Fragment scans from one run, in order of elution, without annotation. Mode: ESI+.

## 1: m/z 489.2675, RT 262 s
m/z | intensidade
213.113 | 32
227.128 | 100
245.105 | 28
245.134 | 64
283.159 | 33
301.143 | 31
301.170 | 33
471.264 | 81
472.253 | 27
487.264 | 33

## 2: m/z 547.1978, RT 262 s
m/z | intensidade
233.078 | 14
281.181 | 5
301.165 | 8
337.051 | 12
337.106 | 100
338.013 | 6
338.101 | 17
530.280 | 7
544.302 | 7
545.273 | 10

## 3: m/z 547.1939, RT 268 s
m/z | intensidade
209.123 | 7
233.086 | 11
245.160 | 8
333.161 | 9
335.189 | 9
337.107 | 100
338.108 | 41
351.217 | 8
431.203 | 8
545.273 | 8

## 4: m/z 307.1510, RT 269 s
m/z | intensidade
113.100 | 12
190.079 | 13
197.119 | 12
224.103 | 15
233.091 | 13
237.146 | 12
264.213 | 11
291.200 | 14
305.173 | 14
307.155 | 100

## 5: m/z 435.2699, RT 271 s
m/z | intensidade
183.096 | 6
227.131 | 7
249.140 | 7
251.082 | 5
293.110 | 5
415.247 | 9
417.231 | 5
417.268 | 8
433.246 | 27
435.268 | 100

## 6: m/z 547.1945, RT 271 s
m/z | intensidade
233.033 | 5
233.078 | 13
329.133 | 5
335.175 | 15
337.020 | 6
337.106 | 100
338.100 | 13
339.115 | 9
415.235 | 5
433.215 | 9

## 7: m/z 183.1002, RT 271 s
m/z | intensidade
152.285 | 4
159.975 | 10
183.098 | 100

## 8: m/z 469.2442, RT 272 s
m/z | intensidade
99.033 | 28
101.039 | 37
249.108 | 24
261.075 | 23
261.101 | 30
293.173 | 22
371.206 | 28
467.232 | 85
467.272 | 37
469.239 | 100

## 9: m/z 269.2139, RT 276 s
m/z | intensidade
95.081 | 43
107.087 | 24
135.119 | 25
139.117 | 25
165.164 | 25
233.159 | 27
251.199 | 82
253.156 | 25
267.151 | 35
269.212 | 100

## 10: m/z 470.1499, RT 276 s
m/z | intensidade
107.047 | 7
183.106 | 11
197.010 | 7
243.122 | 14
261.107 | 9
274.214 | 7
277.050 | 9
432.215 | 7
451.269 | 10
470.150 | 100

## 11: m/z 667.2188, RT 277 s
m/z | intensidade
271.071 | 6
337.109 | 59
338.114 | 10
353.095 | 100
353.236 | 8
354.103 | 16
539.378 | 7
665.332 | 9
665.361 | 12
665.416 | 8

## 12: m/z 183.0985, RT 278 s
m/z | intensidade
99.049 | 100
115.977 | 41
141.174 | 49
142.954 | 36
155.113 | 58
159.973 | 42
165.072 | 73
165.096 | 51
179.026 | 37
179.055 | 49

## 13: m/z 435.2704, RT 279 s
m/z | intensidade
111.079 | 9
139.066 | 14
189.092 | 10
291.152 | 14
296.229 | 10
417.267 | 10
419.238 | 11
433.177 | 17
433.255 | 53
435.274 | 100

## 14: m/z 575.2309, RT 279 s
m/z | intensidade
261.111 | 45
262.111 | 16
335.185 | 24
337.101 | 100
338.106 | 32
365.130 | 90
366.153 | 17
367.108 | 18
573.297 | 34
573.369 | 17

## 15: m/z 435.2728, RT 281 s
m/z | intensidade
108.093 | 8
197.084 | 9
207.093 | 7
235.136 | 6
272.121 | 8
351.133 | 6
415.207 | 7
415.249 | 6
433.257 | 8
435.273 | 100

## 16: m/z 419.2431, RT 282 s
m/z | intensidade
109.067 | 9
150.011 | 10
227.124 | 11
235.102 | 10
385.201 | 9
399.207 | 9
417.153 | 11
417.209 | 19
417.261 | 18
419.247 | 100

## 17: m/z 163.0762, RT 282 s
m/z | intensidade
104.005 | 8
105.033 | 31
106.037 | 10
111.122 | 12
113.037 | 5
145.067 | 10
160.194 | 4
163.078 | 100

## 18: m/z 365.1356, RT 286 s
m/z | intensidade
99.039 | 1
112.084 | 1
129.066 | 1
227.169 | 1
232.098 | 1
249.146 | 1
342.198 | 1
363.166 | 1
363.193 | 2
365.136 | 100

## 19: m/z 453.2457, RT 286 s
m/z | intensidade
143.073 | 45
159.030 | 47
227.143 | 46
233.085 | 81
265.151 | 53
279.163 | 58
351.221 | 50
357.251 | 64
451.216 | 80
451.268 | 100

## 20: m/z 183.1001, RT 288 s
m/z | intensidade
83.957 | 17
123.079 | 17
131.980 | 19
155.101 | 19
159.967 | 16
165.038 | 14
167.093 | 15
183.098 | 100

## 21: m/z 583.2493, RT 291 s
m/z | intensidade
267.144 | 4
269.135 | 10
335.220 | 8
336.225 | 3
336.998 | 4
337.103 | 100
338.108 | 21
339.120 | 3
580.356 | 5
581.304 | 13

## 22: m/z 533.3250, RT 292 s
m/z | intensidade
173.092 | 43
189.177 | 43
276.211 | 46
374.205 | 38
417.225 | 43
497.314 | 51
516.299 | 43
530.270 | 56
530.329 | 42
531.249 | 100

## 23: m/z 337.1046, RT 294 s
m/z | intensidade
335.212 | 2
337.106 | 100

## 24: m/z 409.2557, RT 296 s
m/z | intensidade
181.095 | 15
187.103 | 11
229.088 | 10
261.109 | 10
273.128 | 12
349.203 | 10
364.224 | 10
407.184 | 14
407.224 | 11
409.255 | 100

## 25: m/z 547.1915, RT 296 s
m/z | intensidade
233.077 | 48
261.110 | 7
279.189 | 6
321.172 | 8
335.222 | 10
337.102 | 100
338.116 | 27
339.112 | 10
545.258 | 14
545.324 | 7

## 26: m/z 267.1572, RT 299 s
m/z | intensidade
83.051 | 52
151.101 | 72
169.129 | 65
179.071 | 91
181.096 | 100
185.115 | 85
209.059 | 64
249.151 | 57
251.154 | 70
265.142 | 58

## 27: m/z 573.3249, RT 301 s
m/z | intensidade
227.130 | 44
233.075 | 29
243.123 | 31
261.111 | 53
337.102 | 100
365.133 | 84
413.203 | 36
555.292 | 18
571.276 | 38
573.330 | 33

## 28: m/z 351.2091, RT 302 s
m/z | intensidade
153.113 | 19
175.096 | 26
182.161 | 20
240.072 | 17
273.161 | 18
273.192 | 16
317.241 | 19
331.165 | 24
349.197 | 53
351.213 | 100

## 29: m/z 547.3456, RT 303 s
m/z | intensidade
217.145 | 11
233.086 | 15
337.105 | 100
338.106 | 25
359.247 | 12
369.227 | 20
387.235 | 25
388.240 | 13
529.337 | 19
545.344 | 11

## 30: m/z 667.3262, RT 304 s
m/z | intensidade
159.107 | 48
203.179 | 45
304.103 | 58
325.162 | 65
337.062 | 54
337.097 | 100
351.213 | 58
353.229 | 47
665.349 | 87
665.399 | 54

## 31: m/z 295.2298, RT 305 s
m/z | intensidade
95.089 | 31
105.061 | 31
111.045 | 27
164.114 | 27
165.136 | 27
181.126 | 40
193.167 | 28
277.180 | 34
277.216 | 100
278.211 | 32

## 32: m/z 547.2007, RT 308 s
m/z | intensidade
233.047 | 5
233.075 | 8
335.201 | 6
337.039 | 6
337.101 | 100
338.119 | 13
357.233 | 6
509.349 | 8
545.312 | 9
545.352 | 10

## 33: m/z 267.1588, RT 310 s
m/z | intensidade
95.082 | 67
113.097 | 74
193.120 | 57
213.123 | 87
231.117 | 55
249.104 | 100
249.167 | 55
249.191 | 38
250.168 | 48
265.161 | 30

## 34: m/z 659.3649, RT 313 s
m/z | intensidade
227.128 | 100
397.220 | 31
415.237 | 23
453.203 | 22
469.141 | 22
471.262 | 56
623.327 | 21
623.360 | 20
657.276 | 33
657.369 | 23

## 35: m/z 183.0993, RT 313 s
m/z | intensidade
97.066 | 5
97.966 | 5
99.046 | 18
113.965 | 18
159.945 | 11
165.096 | 16
183.099 | 100

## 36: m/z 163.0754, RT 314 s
m/z | intensidade
105.031 | 60
163.074 | 100

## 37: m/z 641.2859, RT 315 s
m/z | intensidade
239.134 | 47
261.112 | 35
327.198 | 36
333.205 | 37
335.168 | 43
335.225 | 100
337.100 | 93
639.276 | 31
639.352 | 60
641.295 | 32

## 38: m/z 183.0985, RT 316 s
m/z | intensidade
97.970 | 11
111.078 | 9
127.067 | 14
128.047 | 4
159.929 | 7
183.096 | 100

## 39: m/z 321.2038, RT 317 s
m/z | intensidade
176.073 | 11
186.104 | 8
195.071 | 12
237.114 | 9
249.095 | 9
259.148 | 9
276.154 | 9
302.174 | 13
319.168 | 12
321.205 | 100

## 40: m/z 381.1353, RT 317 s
m/z | intensidade
97.983 | 20
109.105 | 21
248.113 | 18
249.212 | 21
268.148 | 21
311.191 | 19
364.258 | 19
379.254 | 35
379.306 | 25
381.136 | 100

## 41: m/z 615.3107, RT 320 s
m/z | intensidade
223.141 | 56
227.134 | 50
299.151 | 39
303.085 | 41
331.221 | 39
337.102 | 60
598.326 | 65
612.341 | 100
613.169 | 55
613.326 | 41

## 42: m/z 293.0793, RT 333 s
m/z | intensidade
93.072 | 9
127.058 | 7
133.103 | 9
151.071 | 7
151.105 | 8
179.146 | 10
247.055 | 7
291.126 | 14
291.191 | 15
293.078 | 100

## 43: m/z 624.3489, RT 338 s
m/z | intensidade
209.119 | 31
227.135 | 34
279.233 | 21
337.105 | 41
365.143 | 32
621.369 | 22
622.026 | 60
622.299 | 35
622.397 | 24
624.340 | 100

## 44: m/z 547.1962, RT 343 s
m/z | intensidade
149.101 | 6
255.210 | 6
261.111 | 5
337.105 | 100
337.224 | 7
338.110 | 37
368.314 | 6
381.235 | 7
530.323 | 9
545.347 | 22

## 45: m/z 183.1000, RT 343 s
m/z | intensidade
113.964 | 20
118.892 | 7
123.087 | 22
125.083 | 10
141.957 | 19
142.074 | 26
159.977 | 27
180.968 | 14
183.101 | 100

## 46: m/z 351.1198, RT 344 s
m/z | intensidade
122.998 | 89
159.101 | 63
181.099 | 100
209.141 | 76
237.150 | 71
238.898 | 60
295.128 | 63
303.118 | 71
333.166 | 65
349.206 | 61

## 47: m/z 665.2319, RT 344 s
m/z | intensidade
337.038 | 7
337.106 | 57
338.103 | 10
350.994 | 4
351.120 | 100
352.133 | 19
353.123 | 3
371.180 | 3
661.390 | 4
663.404 | 5

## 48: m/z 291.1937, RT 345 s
m/z | intensidade
105.030 | 75
117.056 | 75
151.110 | 70
173.059 | 94
215.017 | 78
255.245 | 100
270.091 | 87
273.191 | 71
289.146 | 55
289.215 | 77

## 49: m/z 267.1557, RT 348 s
m/z | intensidade
107.082 | 15
127.113 | 12
135.113 | 13
141.132 | 31
195.107 | 15
231.215 | 14
251.029 | 13
251.149 | 12
251.209 | 62
267.158 | 100

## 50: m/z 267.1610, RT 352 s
m/z | intensidade
95.084 | 93
97.098 | 93
111.085 | 64
141.126 | 89
207.157 | 64
209.118 | 89
223.218 | 100
231.139 | 68
249.229 | 80
264.987 | 69

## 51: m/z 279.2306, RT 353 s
m/z | intensidade
95.089 | 26
123.099 | 18
125.135 | 16
135.083 | 22
167.102 | 15
169.124 | 13
195.140 | 13
219.191 | 14
243.217 | 13
279.227 | 100

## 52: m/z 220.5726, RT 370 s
m/z | intensidade
95.085 | 21
105.030 | 27
106.024 | 13
108.958 | 23
139.027 | 29
163.001 | 27
163.073 | 100
191.019 | 18
212.976 | 12
214.963 | 26

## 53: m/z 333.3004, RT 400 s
m/z | intensidade
89.058 | 22
99.112 | 27
105.029 | 22
133.089 | 43
151.096 | 92
152.097 | 18
229.067 | 21
306.895 | 18
317.202 | 15
333.304 | 100

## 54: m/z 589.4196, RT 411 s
m/z | intensidade
133.078 | 2
205.002 | 3
399.315 | 2
409.346 | 8
410.349 | 2
411.366 | 3
587.359 | 4
587.399 | 6
587.431 | 5
589.422 | 100

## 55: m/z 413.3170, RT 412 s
m/z | intensidade
131.084 | 2
144.065 | 3
149.126 | 2
355.284 | 8
369.322 | 2
395.342 | 4
397.322 | 2
397.350 | 2
411.344 | 3
413.316 | 100

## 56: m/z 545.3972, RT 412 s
m/z | intensidade
131.002 | 3
189.162 | 2
227.133 | 3
233.079 | 5
337.104 | 11
375.178 | 2
527.340 | 3
543.285 | 2
543.369 | 5
545.394 | 100

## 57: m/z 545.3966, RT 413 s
m/z | intensidade
201.150 | 3
337.041 | 6
337.100 | 24
338.108 | 3
465.364 | 4
487.343 | 3
542.364 | 4
543.290 | 3
543.382 | 9
545.396 | 100

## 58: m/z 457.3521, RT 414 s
m/z | intensidade
207.169 | 5
208.184 | 2
219.062 | 2
229.158 | 5
233.159 | 8
267.155 | 3
399.295 | 2
438.346 | 3
455.346 | 23
457.348 | 100

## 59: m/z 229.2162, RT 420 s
m/z | intensidade
97.074 | 30
103.052 | 22
103.078 | 25
149.054 | 100
209.189 | 75
211.091 | 28
211.196 | 48

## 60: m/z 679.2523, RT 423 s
m/z | intensidade
337.107 | 58
338.108 | 7
339.109 | 2
365.055 | 5
365.138 | 100
366.139 | 22
367.137 | 4
677.333 | 3
677.483 | 38

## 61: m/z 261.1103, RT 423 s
m/z | intensidade
145.494 | 5
261.107 | 100

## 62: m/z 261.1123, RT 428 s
m/z | intensidade
95.030 | 61
207.136 | 100

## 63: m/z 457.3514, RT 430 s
m/z | intensidade
241.179 | 5
245.208 | 6
269.225 | 8
299.206 | 6
325.282 | 22
409.362 | 5
437.343 | 5
439.343 | 9
455.351 | 17
457.348 | 100

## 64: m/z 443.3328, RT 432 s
m/z | intensidade
195.116 | 9
219.180 | 9
239.181 | 11
425.328 | 12
425.352 | 12
426.350 | 11
427.350 | 12
441.335 | 10
441.357 | 16
443.330 | 100

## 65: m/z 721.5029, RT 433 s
m/z | intensidade
186.097 | 5
219.064 | 6
337.111 | 8
383.321 | 5
388.297 | 5
405.284 | 6
406.175 | 6
719.379 | 6
719.474 | 13
721.503 | 100

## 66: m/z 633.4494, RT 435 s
m/z | intensidade
89.065 | 2
141.037 | 2
225.124 | 2
267.035 | 2
277.113 | 2
337.103 | 5
575.402 | 2
631.349 | 8
631.415 | 23
633.452 | 100

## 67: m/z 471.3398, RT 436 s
m/z | intensidade
161.125 | 79
249.121 | 66
260.153 | 68
316.149 | 60
327.276 | 90
329.297 | 100
411.327 | 62
451.346 | 78
454.360 | 66
469.311 | 71

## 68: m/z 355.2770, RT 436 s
m/z | intensidade
97.099 | 51
136.126 | 74
139.149 | 45
179.128 | 60
239.128 | 55
241.105 | 45
276.268 | 46
313.310 | 52
331.300 | 85
335.295 | 100

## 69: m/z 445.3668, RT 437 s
m/z | intensidade
139.140 | 10
211.133 | 9
255.212 | 8
257.190 | 10
381.351 | 10
425.341 | 12
427.347 | 20
428.357 | 16
443.337 | 100
445.371 | 35

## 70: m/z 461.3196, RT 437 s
m/z | intensidade
97.067 | 9
124.977 | 7
169.154 | 8
205.137 | 9
422.345 | 8
441.377 | 7
443.353 | 8
458.327 | 7
459.271 | 9
461.323 | 100

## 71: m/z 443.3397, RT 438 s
m/z | intensidade
109.103 | 42
111.118 | 44
139.104 | 52
191.123 | 44
197.047 | 43
311.178 | 50
343.165 | 46
381.368 | 41
424.202 | 43
441.305 | 100

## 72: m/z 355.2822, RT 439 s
m/z | intensidade
96.047 | 69
180.147 | 62
226.174 | 63
227.172 | 61
265.263 | 100
331.303 | 98
332.309 | 72
339.287 | 67
339.316 | 74
349.293 | 66

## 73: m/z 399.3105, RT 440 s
m/z | intensidade
189.165 | 8
249.165 | 10
295.240 | 9
317.216 | 9
337.207 | 8
361.247 | 8
380.332 | 9
383.345 | 8
397.382 | 10
399.308 | 100

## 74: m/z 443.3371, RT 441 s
m/z | intensidade
179.102 | 14
238.142 | 10
273.177 | 11
425.271 | 9
425.340 | 23
425.401 | 9
427.326 | 10
441.287 | 10
441.333 | 16
443.337 | 100

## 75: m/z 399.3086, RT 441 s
m/z | intensidade
97.067 | 10
99.079 | 8
203.140 | 9
259.092 | 8
309.166 | 7
355.326 | 10
379.267 | 9
397.295 | 10
397.338 | 13
399.307 | 100

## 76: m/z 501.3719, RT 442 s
m/z | intensidade
91.051 | 40
202.145 | 51
245.134 | 38
316.190 | 38
328.264 | 39
369.306 | 39
425.227 | 40
481.375 | 40
499.352 | 100
499.418 | 38

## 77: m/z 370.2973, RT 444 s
m/z | intensidade
95.049 | 100
106.076 | 73
107.085 | 55
111.039 | 34
230.152 | 35
298.250 | 47
333.082 | 32
335.290 | 39
368.343 | 100
370.298 | 51

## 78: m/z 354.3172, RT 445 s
m/z | intensidade
98.038 | 56
173.099 | 54
180.099 | 71
229.194 | 76
264.223 | 85
313.287 | 74
325.281 | 72
331.287 | 59
352.199 | 48
354.320 | 100

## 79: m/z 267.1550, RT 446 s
m/z | intensidade
166.165 | 9
215.015 | 14
231.149 | 8
267.155 | 100

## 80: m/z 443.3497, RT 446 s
m/z | intensidade
163.154 | 35
167.073 | 33
233.199 | 38
265.245 | 32
293.244 | 40
333.127 | 38
423.331 | 41
425.346 | 39
441.328 | 100
441.381 | 47

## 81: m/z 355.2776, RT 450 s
m/z | intensidade
99.055 | 12
213.032 | 12
290.255 | 10
301.246 | 11
310.326 | 11
331.305 | 40
335.299 | 19
353.252 | 13
353.305 | 16
355.279 | 100

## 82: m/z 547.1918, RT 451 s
m/z | intensidade
233.056 | 20
233.076 | 39
241.116 | 19
275.167 | 26
293.166 | 25
337.107 | 100
338.131 | 21
545.258 | 20
545.372 | 46
545.396 | 42

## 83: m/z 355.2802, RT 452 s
m/z | intensidade
131.083 | 11
276.159 | 11
331.305 | 16
336.287 | 11
339.279 | 15
353.129 | 12
353.235 | 15
353.259 | 24
353.292 | 11
355.279 | 100

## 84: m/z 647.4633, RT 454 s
m/z | intensidade
250.111 | 3
275.195 | 3
336.966 | 4
337.104 | 100
359.221 | 3
463.296 | 3
644.438 | 3
645.335 | 4
645.457 | 3
647.469 | 27

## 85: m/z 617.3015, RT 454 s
m/z | intensidade
156.068 | 18
259.031 | 29
260.029 | 21
315.098 | 39
317.179 | 34
333.106 | 18
427.366 | 17
614.441 | 23
615.396 | 37
617.296 | 100

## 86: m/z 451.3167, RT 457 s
m/z | intensidade
95.077 | 7
137.092 | 6
187.110 | 8
283.266 | 21
313.282 | 7
433.381 | 7
449.259 | 11
449.323 | 25
449.372 | 11
451.315 | 100

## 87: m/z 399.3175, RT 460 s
m/z | intensidade
106.055 | 62
111.114 | 64
114.095 | 48
115.072 | 61
147.083 | 53
223.217 | 52
251.174 | 51
271.160 | 50
361.257 | 47
397.299 | 100

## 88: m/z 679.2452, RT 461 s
m/z | intensidade
207.173 | 3
261.100 | 3
337.099 | 61
338.103 | 13
365.037 | 5
365.131 | 100
366.140 | 19
367.148 | 5
677.383 | 4
677.427 | 4

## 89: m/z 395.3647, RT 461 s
m/z | intensidade
107.071 | 14
145.103 | 13
159.128 | 10
165.166 | 11
184.170 | 9
221.231 | 13
247.241 | 13
377.342 | 12
393.269 | 10
395.361 | 100

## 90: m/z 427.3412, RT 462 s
m/z | intensidade
93.068 | 11
95.049 | 28
137.138 | 11
237.225 | 15
263.235 | 13
307.206 | 12
339.260 | 11
411.312 | 11
425.321 | 15
427.341 | 100

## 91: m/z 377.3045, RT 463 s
m/z | intensidade
150.060 | 26
161.093 | 40
179.101 | 26
333.160 | 37
361.272 | 28
361.339 | 28
375.142 | 35
375.252 | 35
375.291 | 37
377.306 | 100

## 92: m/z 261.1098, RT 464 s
m/z | intensidade
105.060 | 10
225.099 | 8
261.110 | 100

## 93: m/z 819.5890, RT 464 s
m/z | intensidade
97.107 | 43
377.320 | 35
381.272 | 36
421.213 | 41
421.301 | 100
423.305 | 98
473.306 | 35
477.340 | 40
507.390 | 34
817.514 | 36

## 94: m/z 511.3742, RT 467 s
m/z | intensidade
187.150 | 100
189.162 | 22
201.160 | 25
205.193 | 21
209.116 | 34
247.169 | 47
451.269 | 24
451.363 | 37
509.344 | 35
511.381 | 78

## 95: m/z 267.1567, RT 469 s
m/z | intensidade
185.121 | 61
247.257 | 62
249.127 | 100
249.154 | 86
265.139 | 65

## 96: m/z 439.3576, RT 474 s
m/z | intensidade
151.143 | 21
179.146 | 21
193.191 | 29
243.185 | 34
245.194 | 24
393.347 | 33
420.308 | 24
421.312 | 43
437.319 | 22
439.363 | 100

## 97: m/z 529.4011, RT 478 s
m/z | intensidade
113.065 | 57
187.148 | 100
211.153 | 50
235.170 | 65
253.220 | 49
289.202 | 48
313.276 | 65
467.354 | 56
485.266 | 49
527.393 | 99

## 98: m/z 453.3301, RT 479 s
m/z | intensidade
107.072 | 16
109.058 | 16
127.117 | 19
164.160 | 17
191.179 | 17
307.264 | 13
329.196 | 15
427.334 | 19
427.361 | 20
453.327 | 100

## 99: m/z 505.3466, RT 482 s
m/z | intensidade
153.049 | 4
179.096 | 5
205.076 | 4
209.118 | 5
223.124 | 4
249.099 | 7
251.135 | 4
411.371 | 5
467.353 | 4
505.345 | 100

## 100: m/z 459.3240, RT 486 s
m/z | intensidade
149.125 | 2
175.130 | 2
191.182 | 3
439.304 | 4
439.363 | 7
440.347 | 2
441.379 | 7
457.271 | 2
457.368 | 12
459.324 | 100

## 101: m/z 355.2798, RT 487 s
m/z | intensidade
95.020 | 22
97.065 | 16
117.064 | 19
273.169 | 18
314.298 | 18
331.222 | 17
331.276 | 21
331.305 | 49
332.310 | 20
355.277 | 100

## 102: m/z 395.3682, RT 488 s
m/z | intensidade
81.072 | 49
95.050 | 37
112.126 | 49
133.103 | 39
173.139 | 35
229.157 | 61
262.256 | 48
337.111 | 100
337.342 | 37
393.348 | 60

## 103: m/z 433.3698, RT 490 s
m/z | intensidade
95.080 | 12
160.127 | 15
161.109 | 12
185.101 | 11
227.187 | 11
245.153 | 13
273.259 | 12
393.199 | 11
414.386 | 11
431.360 | 100

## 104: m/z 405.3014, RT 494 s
m/z | intensidade
164.068 | 93
178.995 | 100
243.209 | 62
257.224 | 72
279.184 | 98
339.098 | 70
371.265 | 100
402.410 | 85
403.275 | 85
403.334 | 97

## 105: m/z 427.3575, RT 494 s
m/z | intensidade
95.085 | 62
143.072 | 43
205.193 | 51
243.203 | 35
329.289 | 28
407.370 | 43
409.339 | 41
425.269 | 37
425.329 | 42
425.383 | 100

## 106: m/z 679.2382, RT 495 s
m/z | intensidade
99.042 | 6
337.087 | 25
337.111 | 28
338.099 | 7
359.246 | 6
365.135 | 100
366.136 | 28
367.144 | 6
661.450 | 6
677.444 | 13

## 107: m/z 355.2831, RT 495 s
m/z | intensidade
76.011 | 8
213.044 | 8
222.060 | 11
235.143 | 13
295.272 | 10
314.299 | 9
331.289 | 23
338.322 | 4
339.179 | 4
355.282 | 100

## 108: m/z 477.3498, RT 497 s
m/z | intensidade
150.096 | 11
199.158 | 15
279.219 | 15
295.254 | 10
309.178 | 13
333.295 | 9
474.314 | 12
475.333 | 42
475.371 | 30
477.356 | 100

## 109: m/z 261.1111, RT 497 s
m/z | intensidade
86.024 | 32
107.855 | 32
138.096 | 100
231.961 | 32

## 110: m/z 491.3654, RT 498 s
m/z | intensidade
175.064 | 13
219.165 | 21
235.128 | 64
236.136 | 12
237.118 | 12
390.258 | 16
405.330 | 13
457.371 | 16
489.354 | 24
491.369 | 100

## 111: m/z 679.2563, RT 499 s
m/z | intensidade
337.000 | 6
337.100 | 49
338.102 | 13
339.112 | 6
365.138 | 100
366.115 | 14
366.157 | 10
368.126 | 6
676.520 | 8
677.413 | 8

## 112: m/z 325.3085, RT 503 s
m/z | intensidade
85.099 | 82
153.130 | 67
172.966 | 15
183.216 | 57
203.163 | 100
262.867 | 25
283.234 | 68
285.279 | 68

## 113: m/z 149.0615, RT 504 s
m/z | intensidade
148.094 | 11
148.950 | 7
149.026 | 100
149.061 | 53
149.131 | 4

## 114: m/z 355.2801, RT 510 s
m/z | intensidade
97.046 | 7
111.111 | 5
114.093 | 12
188.142 | 9
222.060 | 7
239.112 | 4
253.181 | 5
271.228 | 5
353.283 | 11
355.280 | 100

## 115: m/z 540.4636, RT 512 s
m/z | intensidade
112.122 | 58
156.109 | 100
226.959 | 46
227.195 | 50
249.198 | 47
282.285 | 50
283.254 | 73
284.302 | 50
293.196 | 62
522.448 | 65

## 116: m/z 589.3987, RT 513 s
m/z | intensidade
177.129 | 29
185.112 | 32
209.114 | 47
239.168 | 34
262.257 | 30
317.167 | 42
333.172 | 100
338.104 | 38
377.306 | 38
587.431 | 40

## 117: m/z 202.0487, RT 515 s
m/z | intensidade
159.967 | 91
177.945 | 89
184.116 | 100

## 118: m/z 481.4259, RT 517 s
m/z | intensidade
95.086 | 25
109.101 | 16
143.095 | 19
151.148 | 15
179.145 | 18
206.181 | 19
245.224 | 20
465.378 | 28
479.371 | 44
481.433 | 100

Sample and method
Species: Homo sapiens
Acquired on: maXis
Clinical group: deceased
Material: skin swab
Method: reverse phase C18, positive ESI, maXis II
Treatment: decomposition of donor body outdoors
Extract: 80% methanol
Dataset: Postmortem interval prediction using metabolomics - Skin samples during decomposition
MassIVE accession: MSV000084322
